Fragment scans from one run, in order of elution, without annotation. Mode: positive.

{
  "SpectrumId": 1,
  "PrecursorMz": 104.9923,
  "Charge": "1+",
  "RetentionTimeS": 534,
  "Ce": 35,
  "peak_mz": [44.0493, 45.0334, 58.0649, 60.0806, 64.0156, 95.0488],
  "relInt": [100, 31, 63, 44, 54, 63]
}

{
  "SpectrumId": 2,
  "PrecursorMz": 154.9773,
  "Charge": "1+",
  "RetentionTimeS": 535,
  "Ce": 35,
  "peak_mz": [46.0408, 52.9573, 67.0540, 93.8805, 94.0810, 95.0602, 114.9116, 121.0565, 132.9719],
  "relInt": [62, 59, 56, 53, 49, 100, 48, 57, 49]
}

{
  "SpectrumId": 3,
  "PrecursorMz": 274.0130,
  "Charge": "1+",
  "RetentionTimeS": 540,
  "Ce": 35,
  "peak_mz": [70.0650, 83.0601, 88.0755, 106.0861, 108.0190, 110.0708, 131.9746, 140.9753, 142.9912, 143.9751, 158.9858, 161.0016, 167.9861, 168.0064, 168.9813, 168.9942, 170.0018, 170.9858, 180.9815, 184.9053, 185.9966, 188.0123, 198.0080, 211.0281, 232.0031, 274.0133],
  "relInt": [3, 35, 4, 4, 2, 3, 4, 5, 3, 5, 28, 5, 21, 2, 2, 4, 100, 34, 3, 2, 5, 6, 11, 3, 3, 7]
}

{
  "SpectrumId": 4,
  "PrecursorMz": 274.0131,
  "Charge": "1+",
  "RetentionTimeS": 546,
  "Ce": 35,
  "peak_mz": [48.9562, 58.0622, 58.9735, 70.0650, 83.0601, 113.9640, 131.9749, 140.9753, 142.9911, 143.9747, 158.9858, 161.0015, 167.9862, 168.9813, 168.9943, 170.0018, 170.9859, 180.9813, 185.9970, 194.0026, 198.0080, 217.1814, 274.0121],
  "relInt": [2, 2, 2, 4, 44, 3, 4, 8, 6, 4, 32, 8, 23, 3, 5, 100, 39, 5, 4, 3, 11, 3, 3]
}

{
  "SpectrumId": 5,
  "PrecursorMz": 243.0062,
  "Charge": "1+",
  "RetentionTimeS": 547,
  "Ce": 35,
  "peak_mz": [84.0444, 86.0598, 113.9633, 125.9305, 128.9902, 132.0650, 166.8641, 201.9791],
  "relInt": [94, 86, 52, 37, 51, 100, 48, 49]
}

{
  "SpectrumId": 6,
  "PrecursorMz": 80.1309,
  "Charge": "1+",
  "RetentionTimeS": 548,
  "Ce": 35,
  "peak_mz": [42.0415, 44.0462, 59.0734, 60.0743, 62.0884, 67.0920],
  "relInt": [7, 30, 7, 33, 100, 7]
}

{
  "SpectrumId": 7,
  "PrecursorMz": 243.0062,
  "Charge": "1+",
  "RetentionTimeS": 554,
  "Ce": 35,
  "peak_mz": [98.9841, 100.9561, 111.9892, 113.9996, 115.9790, 120.1176, 218.8842],
  "relInt": [97, 83, 60, 84, 100, 66, 63]
}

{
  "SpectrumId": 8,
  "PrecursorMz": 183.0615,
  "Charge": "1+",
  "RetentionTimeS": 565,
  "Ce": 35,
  "peak_mz": [40.9870, 42.0337, 43.0176, 59.9300, 82.9975, 100.0240, 100.9563, 100.9789, 101.0080, 117.0304, 118.0344, 118.9669, 119.0185, 124.0239, 137.0292, 142.0344, 160.0449, 165.0503],
  "relInt": [11, 4, 2, 10, 14, 8, 4, 2, 92, 2, 10, 5, 100, 25, 4, 79, 25, 5]
}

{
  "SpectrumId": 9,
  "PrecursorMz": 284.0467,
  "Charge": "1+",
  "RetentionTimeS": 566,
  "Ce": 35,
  "peak_mz": [73.0283, 89.0593, 92.9614, 97.0757, 98.9751, 99.0914, 113.9187, 116.9858, 121.8582, 164.0453, 217.0267, 229.7495, 243.0202, 261.0294],
  "relInt": [63, 63, 27, 100, 69, 72, 31, 26, 26, 28, 43, 30, 57, 56]
}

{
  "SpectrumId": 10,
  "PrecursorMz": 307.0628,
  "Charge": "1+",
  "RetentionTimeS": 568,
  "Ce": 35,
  "peak_mz": [101.0080, 119.0185, 137.0291, 142.0345, 177.0091, 200.0250, 217.0404, 219.0196, 242.0354, 243.0191, 261.0301, 262.0315, 284.0460],
  "relInt": [5, 15, 3, 2, 22, 3, 4, 29, 3, 5, 100, 2, 13]
}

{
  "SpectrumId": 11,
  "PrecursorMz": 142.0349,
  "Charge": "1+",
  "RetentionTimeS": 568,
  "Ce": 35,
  "peak_mz": [48.9478, 50.7253, 51.0319, 52.8297, 59.3390, 63.5691, 66.8340, 67.1552, 67.8873, 74.5058, 79.5758, 94.7111, 111.4710],
  "relInt": [73, 100, 69, 76, 79, 71, 71, 72, 73, 71, 81, 70, 69]
}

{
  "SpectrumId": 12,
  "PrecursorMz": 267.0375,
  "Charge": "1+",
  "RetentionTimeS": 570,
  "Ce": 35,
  "peak_mz": [82.9975, 101.0080, 119.0186, 137.0291, 160.9941, 179.0048, 203.0048, 221.0155, 239.0261, 244.0315],
  "relInt": [5, 24, 20, 3, 5, 23, 13, 100, 3, 15]
}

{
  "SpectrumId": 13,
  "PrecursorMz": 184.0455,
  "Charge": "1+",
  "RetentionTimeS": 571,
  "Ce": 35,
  "peak_mz": [51.0611, 63.0579, 88.0611, 103.0055, 118.9222, 121.0161, 165.8384],
  "relInt": [18, 22, 19, 75, 19, 100, 22]
}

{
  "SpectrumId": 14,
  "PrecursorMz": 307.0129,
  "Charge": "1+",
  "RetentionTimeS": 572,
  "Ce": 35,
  "peak_mz": [82.9975, 101.0080, 119.0185, 158.9983, 177.0089, 201.0089, 217.0403, 219.0195, 225.0084, 243.0194, 261.0300, 266.0358, 284.0460],
  "relInt": [2, 13, 12, 8, 22, 8, 4, 30, 5, 35, 100, 2, 8]
}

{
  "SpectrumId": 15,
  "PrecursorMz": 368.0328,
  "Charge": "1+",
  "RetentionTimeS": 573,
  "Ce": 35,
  "peak_mz": [54.9668, 62.9878, 87.0438, 101.0597, 106.8795, 120.9677, 158.9981, 182.9991, 201.0086, 203.0047, 207.9901, 219.0191, 221.0153, 225.0086, 239.0080, 243.0193, 261.0298, 264.9871, 284.9968, 327.0056, 345.0160, 363.0262],
  "relInt": [5, 3, 7, 3, 4, 4, 5, 4, 9, 12, 3, 11, 26, 9, 5, 64, 100, 5, 4, 18, 43, 10]
}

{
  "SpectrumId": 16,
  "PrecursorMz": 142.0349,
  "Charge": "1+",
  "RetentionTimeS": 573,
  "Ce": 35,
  "peak_mz": [45.6425, 50.7256, 59.3145, 60.8889, 61.6756, 73.2260, 73.2740, 73.4322, 81.0695, 121.0162],
  "relInt": [48, 100, 54, 45, 49, 55, 45, 47, 61, 70]
}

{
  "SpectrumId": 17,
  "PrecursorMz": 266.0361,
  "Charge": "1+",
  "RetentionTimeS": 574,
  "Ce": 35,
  "peak_mz": [88.9448, 120.1236, 149.0955, 150.0990, 199.9987, 221.0158],
  "relInt": [33, 38, 100, 79, 40, 79]
}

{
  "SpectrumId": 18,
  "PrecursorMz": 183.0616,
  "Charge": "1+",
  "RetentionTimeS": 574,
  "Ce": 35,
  "peak_mz": [40.9870, 42.0336, 59.9300, 100.0240, 101.0080, 118.0345, 118.9670, 119.0185, 124.0239, 136.0449, 137.0290, 142.0345, 160.0450, 165.0504, 178.0556, 183.0614],
  "relInt": [10, 6, 4, 4, 32, 6, 4, 100, 6, 3, 27, 69, 30, 8, 4, 4]
}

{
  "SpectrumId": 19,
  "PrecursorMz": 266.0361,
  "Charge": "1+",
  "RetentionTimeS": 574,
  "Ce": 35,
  "peak_mz": [73.0281, 101.0080, 102.0088, 111.0038, 119.0185, 120.0190, 123.0460, 134.9694, 161.9949, 180.0058, 204.0055, 221.0155, 222.0164, 227.0220, 245.0327],
  "relInt": [19, 23, 17, 5, 13, 7, 5, 5, 12, 18, 31, 20, 100, 6, 14]
}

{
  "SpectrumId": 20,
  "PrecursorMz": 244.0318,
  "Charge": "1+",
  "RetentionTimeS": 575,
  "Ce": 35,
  "peak_mz": [52.0055, 55.0539, 82.0135, 100.0239, 101.0079, 119.0185, 120.9643, 138.9636, 156.9742, 161.0289, 161.9796, 166.0641, 174.9848, 179.9903, 198.0006, 203.0057, 221.0165, 232.2235, 244.0290],
  "relInt": [5, 6, 16, 16, 27, 31, 5, 39, 100, 14, 18, 5, 17, 94, 12, 9, 5, 5, 5]
}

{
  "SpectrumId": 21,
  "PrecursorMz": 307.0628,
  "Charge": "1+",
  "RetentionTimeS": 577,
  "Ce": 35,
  "peak_mz": [82.9976, 101.0082, 119.0188, 140.9883, 158.9988, 177.0094, 182.9989, 201.0092, 217.0405, 219.0200, 225.0090, 243.0199, 261.0305, 262.0310, 266.0360, 284.0463],
  "relInt": [3, 17, 12, 3, 9, 21, 4, 13, 4, 26, 6, 55, 100, 2, 3, 7]
}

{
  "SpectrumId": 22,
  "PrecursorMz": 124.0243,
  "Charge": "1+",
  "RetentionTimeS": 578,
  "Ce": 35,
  "peak_mz": [42.0336, 56.0492, 83.0600],
  "relInt": [100, 22, 75]
}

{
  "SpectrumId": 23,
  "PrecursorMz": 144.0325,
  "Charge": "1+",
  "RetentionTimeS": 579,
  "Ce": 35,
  "peak_mz": [45.6424, 50.9485, 76.2837, 80.4806, 99.8399, 100.4573, 104.0269, 121.3199, 130.4749, 130.9950, 134.4355],
  "relInt": [79, 100, 90, 91, 91, 93, 93, 92, 88, 99, 87]
}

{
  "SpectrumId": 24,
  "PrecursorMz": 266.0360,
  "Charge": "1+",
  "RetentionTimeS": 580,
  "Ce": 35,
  "peak_mz": [50.9440, 57.0368, 88.0753, 118.0894, 128.1061, 149.0954, 150.0989, 221.0161, 222.2197, 255.9048],
  "relInt": [58, 44, 70, 50, 53, 99, 100, 75, 50, 45]
}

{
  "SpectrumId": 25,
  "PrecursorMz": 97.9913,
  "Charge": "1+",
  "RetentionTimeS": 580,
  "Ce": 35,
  "peak_mz": [42.0337, 56.0493, 56.9645, 70.0648],
  "relInt": [51, 45, 100, 34]
}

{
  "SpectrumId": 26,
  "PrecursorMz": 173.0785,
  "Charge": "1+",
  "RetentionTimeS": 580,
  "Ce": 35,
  "peak_mz": [46.7748, 48.1380, 49.3424, 50.7261, 86.0962, 88.3306, 91.3751, 97.6173, 129.7242, 130.7592, 140.6540, 143.4241, 173.0780],
  "relInt": [19, 25, 22, 33, 52, 23, 24, 28, 24, 22, 25, 22, 100]
}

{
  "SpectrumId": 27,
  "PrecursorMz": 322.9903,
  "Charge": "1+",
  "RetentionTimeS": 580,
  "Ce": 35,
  "peak_mz": [56.9645, 98.9750, 116.9855, 134.9961, 140.0015, 240.9868, 258.9973, 277.0078],
  "relInt": [3, 100, 26, 4, 3, 7, 22, 8]
}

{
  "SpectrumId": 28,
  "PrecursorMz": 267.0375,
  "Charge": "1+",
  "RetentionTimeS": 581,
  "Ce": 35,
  "peak_mz": [73.0282, 82.9976, 91.0538, 101.0081, 109.0322, 109.9945, 117.8873, 119.0186, 160.9942, 162.0020, 162.8235, 179.0050, 184.1833, 203.0048, 221.0155, 226.0215, 244.0311],
  "relInt": [3, 4, 3, 27, 2, 2, 2, 22, 9, 2, 2, 19, 2, 24, 100, 4, 11]
}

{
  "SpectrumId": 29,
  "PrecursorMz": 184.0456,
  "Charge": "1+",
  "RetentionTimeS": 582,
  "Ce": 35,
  "peak_mz": [41.9879, 53.9544, 55.9673, 60.9574, 82.9976, 83.9987, 86.0963, 98.0866, 101.0080, 101.9713, 102.0088, 119.0184, 120.0193, 124.0241, 125.0252, 137.0293, 142.0346, 143.0357, 161.0295, 161.0397, 161.0464, 170.8056],
  "relInt": [6, 4, 4, 18, 10, 5, 4, 4, 93, 6, 20, 100, 27, 10, 5, 5, 17, 22, 5, 6, 6, 4]
}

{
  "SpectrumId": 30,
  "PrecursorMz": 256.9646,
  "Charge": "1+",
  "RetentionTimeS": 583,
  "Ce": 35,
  "peak_mz": [45.0333, 58.0303, 59.0116, 89.0595, 96.1235, 222.0946],
  "relInt": [100, 35, 31, 80, 32, 40]
}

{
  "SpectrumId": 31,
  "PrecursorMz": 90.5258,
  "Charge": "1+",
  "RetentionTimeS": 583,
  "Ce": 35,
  "peak_mz": [44.0493, 46.6850, 47.0329, 47.8843, 50.7243, 54.1302, 72.0805, 81.3181, 87.2689],
  "relInt": [100, 9, 9, 9, 8, 8, 16, 10, 10]
}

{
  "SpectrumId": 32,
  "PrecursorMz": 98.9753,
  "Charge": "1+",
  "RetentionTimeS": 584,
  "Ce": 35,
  "peak_mz": [42.0337, 43.0177, 48.9871, 54.0338, 55.0540, 56.9646, 58.0649, 68.0412, 81.0445, 82.0648],
  "relInt": [47, 78, 40, 39, 100, 97, 38, 34, 64, 88]
}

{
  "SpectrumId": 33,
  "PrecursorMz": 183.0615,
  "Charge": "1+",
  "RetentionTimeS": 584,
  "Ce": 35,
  "peak_mz": [40.9871, 42.0336, 56.9645, 58.9606, 59.9300, 82.0135, 82.9974, 99.9783, 100.0240, 100.9709, 100.9791, 101.0079, 118.0344, 118.9668, 118.9813, 118.9899, 119.0185, 124.0240, 137.0291, 142.0344, 160.0450, 165.0503],
  "relInt": [14, 3, 7, 6, 5, 3, 10, 3, 4, 17, 13, 77, 9, 4, 5, 5, 100, 17, 9, 61, 25, 5]
}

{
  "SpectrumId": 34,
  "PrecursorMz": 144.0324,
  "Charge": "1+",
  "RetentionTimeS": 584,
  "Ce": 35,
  "peak_mz": [42.0337, 49.0383, 56.9646, 60.9576, 70.0124, 79.0175, 83.0620, 84.0440, 121.0164],
  "relInt": [81, 34, 100, 68, 39, 47, 42, 42, 38]
}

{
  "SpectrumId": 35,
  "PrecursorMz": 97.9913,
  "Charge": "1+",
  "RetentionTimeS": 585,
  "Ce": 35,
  "peak_mz": [42.0338, 56.0492, 56.9645, 70.0647],
  "relInt": [21, 21, 100, 25]
}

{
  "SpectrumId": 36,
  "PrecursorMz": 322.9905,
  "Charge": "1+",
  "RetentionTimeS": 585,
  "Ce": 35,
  "peak_mz": [56.9645, 98.9750, 116.9856, 134.9962, 140.0015, 240.9868, 258.9975, 277.0079],
  "relInt": [3, 100, 27, 4, 2, 7, 22, 8]
}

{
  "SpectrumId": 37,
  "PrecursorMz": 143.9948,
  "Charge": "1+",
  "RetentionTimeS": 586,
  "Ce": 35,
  "peak_mz": [41.0384, 56.9646, 60.9574, 77.0250, 79.0176, 111.0139, 121.0162],
  "relInt": [52, 100, 86, 49, 56, 45, 64]
}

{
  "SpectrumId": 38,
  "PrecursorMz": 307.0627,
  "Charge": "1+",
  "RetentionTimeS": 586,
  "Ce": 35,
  "peak_mz": [82.9974, 101.0080, 119.0185, 140.9884, 158.9984, 177.0091, 182.9984, 201.0089, 217.0401, 219.0195, 225.0089, 243.0195, 261.0300, 262.0326, 266.0354, 284.0459],
  "relInt": [2, 18, 16, 4, 15, 23, 4, 16, 6, 30, 7, 77, 100, 3, 5, 4]
}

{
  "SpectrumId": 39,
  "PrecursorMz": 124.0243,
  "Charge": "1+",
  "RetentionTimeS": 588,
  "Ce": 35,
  "peak_mz": [42.0336, 56.0493, 83.0600],
  "relInt": [100, 12, 64]
}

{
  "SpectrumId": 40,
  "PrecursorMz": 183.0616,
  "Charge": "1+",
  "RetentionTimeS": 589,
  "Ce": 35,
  "peak_mz": [40.9872, 42.0337, 45.9097, 56.9645, 56.9661, 58.9605, 59.9300, 60.9210, 82.9975, 84.9611, 88.9532, 98.0886, 100.0239, 100.9710, 100.9791, 100.9870, 101.0080, 118.0344, 118.9815, 119.0184, 124.0238, 137.0290, 142.0345, 160.0451, 178.8734],
  "relInt": [9, 6, 5, 14, 5, 16, 7, 4, 15, 6, 5, 5, 15, 36, 21, 5, 100, 7, 6, 82, 25, 7, 54, 23, 5]
}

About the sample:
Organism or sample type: Homo sapiens
Instrument: Thermo Orbitrap Fusion Lumos Tribrid
Sample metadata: material: bone marrow serum; method: HILIC positive; treatment: CD19 CAR T cell therapy; time: day 28 after CAR T infusion; clinical group: leukemia, short-term responder to CD19 CAR T therapy; sample source: Bone marrow serum
Dataset: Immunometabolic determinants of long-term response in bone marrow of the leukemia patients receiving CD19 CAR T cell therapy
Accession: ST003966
